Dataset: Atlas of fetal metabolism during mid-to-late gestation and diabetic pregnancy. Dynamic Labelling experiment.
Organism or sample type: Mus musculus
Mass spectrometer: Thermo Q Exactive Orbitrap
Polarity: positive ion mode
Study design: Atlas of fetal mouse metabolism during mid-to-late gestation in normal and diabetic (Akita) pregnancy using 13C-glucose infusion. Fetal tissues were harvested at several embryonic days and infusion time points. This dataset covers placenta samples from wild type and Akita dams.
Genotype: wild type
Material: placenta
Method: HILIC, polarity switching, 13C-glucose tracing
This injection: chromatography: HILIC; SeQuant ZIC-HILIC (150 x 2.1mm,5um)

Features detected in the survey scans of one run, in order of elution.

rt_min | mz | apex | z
8.21 | 260.0732 | 7.5e4 | -
8.21 | 284.0315 | 7.1e4 | -
8.21 | 184.0475 | 6.6e4 | -
8.21 | 146.9815 | 6.1e4 | -
8.21 | 147.0299 | 5.6e4 | -
8.21 | 374.0948 | 5.4e4 | -
8.21 | 518.1292 | 4.4e4 | -
8.21 | 482.1965 | 4.2e4 | -
8.21 | 504.1784 | 3.8e4 | -
8.21 | 98.0603 | 3.2e4 | -
8.21 | 541.1861 | 3.0e4 | -
8.21 | 366.0234 | 2.9e4 | -
8.21 | 381.0777 | 2.7e4 | -
8.21 | 417.1417 | 2.1e4 | -
8.21 | 166.0627 | 2.0e4 | -
8.21 | 476.1598 | 1.9e4 | -
8.21 | 473.1368 | 1.8e4 | -
8.21 | 113.1092 | 1.6e4 | -
8.21 | 342.1386 | 1.5e4 | -
8.21 | 161.0917 | 1.3e4 | -
8.27 | 378.0684 | 8.8e4 | -
8.27 | 238.0914 | 8.6e4 | -
8.27 | 184.0574 | 7.1e4 | -
8.27 | 194.0281 | 7.0e4 | -
8.27 | 198.0365 | 6.8e4 | -
8.27 | 184.0913 | 5.1e4 | -
8.27 | 148.0226 | 4.0e4 | -
8.27 | 345.1045 | 3.8e4 | -
8.27 | 178.0081 | 3.7e4 | -
8.27 | 311.1157 | 2.5e4 | -
8.27 | 457.1669 | 2.2e4 | -
8.27 | 184.1120 | 1.7e4 | -
8.27 | 328.1240 | 1.3e4 | -
8.32 | 263.0490 | 6.7e4 | -
8.32 | 148.0713 | 6.2e4 | -
8.32 | 271.1028 | 4.2e4 | -
8.32 | 176.0305 | 3.2e4 | -
8.32 | 216.9841 | 3.2e4 | -
8.32 | 134.0810 | 3.1e4 | -
8.32 | 228.1953 | 2.9e4 | -
